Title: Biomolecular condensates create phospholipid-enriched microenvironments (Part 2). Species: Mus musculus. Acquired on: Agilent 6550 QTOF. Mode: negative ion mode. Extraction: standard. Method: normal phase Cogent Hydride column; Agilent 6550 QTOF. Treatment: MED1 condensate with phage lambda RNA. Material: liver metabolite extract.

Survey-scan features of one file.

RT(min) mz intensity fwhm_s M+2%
1.80 681.021 1.3e4 30 -
1.80 777.026 1.2e4 9 -
1.80 753.021 1.1e4 6 -
1.80 759.027 1.1e4 11 -
1.80 819.024 1.1e4 5 -
1.81 94.981 1.6e4 16 -
1.81 715.025 1.2e4 27 -
1.81 731.023 1.2e4 32 -
1.81 733.024 1.1e4 24 -
1.81 263.002 1.1e4 6 -
1.81 775.025 1.1e4 17 -
1.81 793.025 1.1e4 4 -
1.81 783.025 1.1e4 8 -
1.81 797.026 1.1e4 5 -
1.83 140.984 2.4e4 28 -
1.83 649.018 1.4e4 16 -
1.83 737.022 1.3e4 25 -
1.83 665.021 1.3e4 33 -
1.83 673.020 1.2e4 32 -
1.83 789.028 1.1e4 10 -
1.83 761.025 1.0e4 7 -
1.83 779.026 1.0e4 9 -
1.85 121.030 2.2e4 65 -
1.85 261.017 1.5e4 23 -
1.85 617.017 1.3e4 38 -
1.85 717.021 1.2e4 14 -
1.85 749.023 1.1e4 19 -
1.86 320.994 2.1e4 43 -
1.86 126.905 1.8e4 43 -
1.86 615.019 1.2e4 37 -
1.88 83.014 2.8e4 24 -
1.88 674.039 2.6e4 91 -
1.88 355.050 2.0e4 20 -
1.88 689.016 1.6e4 31 -
1.88 196.986 1.4e4 48 -
1.88 645.021 1.4e4 39 -
1.88 695.023 1.4e4 33 -
1.88 687.019 1.4e4 37 -
1.88 300.012 1.4e4 20 -
1.88 585.013 1.3e4 40 -
1.88 661.026 1.3e4 33 -
1.88 727.023 1.2e4 9 -
1.88 186.998 1.1e4 8 -
1.88 741.025 1.1e4 27 -
1.90 242.031 4.4e4 25 -
1.90 287.051 2.2e4 22 -
1.90 287.000 1.9e4 78 -
1.90 216.992 1.6e4 31 -
1.90 182.989 1.4e4 19 -
1.90 507.014 1.4e4 38 -
1.90 331.008 1.3e4 10 -
1.90 635.021 1.3e4 32 -
1.90 198.993 1.2e4 11 -
1.90 183.006 1.2e4 13 -
1.90 637.091 1.2e4 8 -
1.90 298.058 1.2e4 6 -
1.90 693.021 1.2e4 28 -
1.90 550.019 1.1e4 8 -
1.90 606.022 1.0e4 7 -
1.90 472.019 1.0e4 10 -
1.91 313.003 1.5e4 45 -
1.91 270.004 1.5e4 42 -
1.91 551.015 1.4e4 46 -
1.91 593.018 1.4e4 39 -
1.91 413.008 1.4e4 67 -
1.91 475.014 1.3e4 42 -
1.91 390.018 1.3e4 7 -
1.91 383.044 1.2e4 4 -
1.91 482.016 1.0e4 7 -
1.93 418.076 3.7e4 60 -
1.93 245.005 2.9e4 13 -
1.93 267.009 2.7e4 88 -
1.93 101.024 2.0e4 36 -
1.93 463.012 1.4e4 80 -
1.93 429.008 1.4e4 20 -
1.93 575.018 1.3e4 39 -
1.93 516.018 1.3e4 24 -
1.93 424.011 1.1e4 12 -
1.93 510.017 1.1e4 13 -
1.93 753.028 1.0e4 10 -
1.95 426.998 1.8e4 13 -
1.95 213.880 1.4e4 19 -
1.95 553.014 1.3e4 58 -
1.95 360.003 1.3e4 14 -
1.95 671.024 1.3e4 31 -
1.95 91.040 1.2e4 7 -
1.95 266.024 1.2e4 29 -
1.96 247.000 1.6e4 41 -
1.96 508.038 1.5e4 29 -
1.96 567.012 1.5e4 42 -
1.96 506.016 1.3e4 15 -
1.96 356.012 1.2e4 33 -
1.96 685.020 1.2e4 31 -
1.96 332.012 1.2e4 12 -
1.96 598.020 1.1e4 5 -
1.98 244.986 3.6e4 16 -
1.98 209.935 3.5e4 13 -
1.98 561.489 1.9e4 31 -
1.98 449.099 1.9e4 44 -
1.98 431.010 1.7e4 96 -
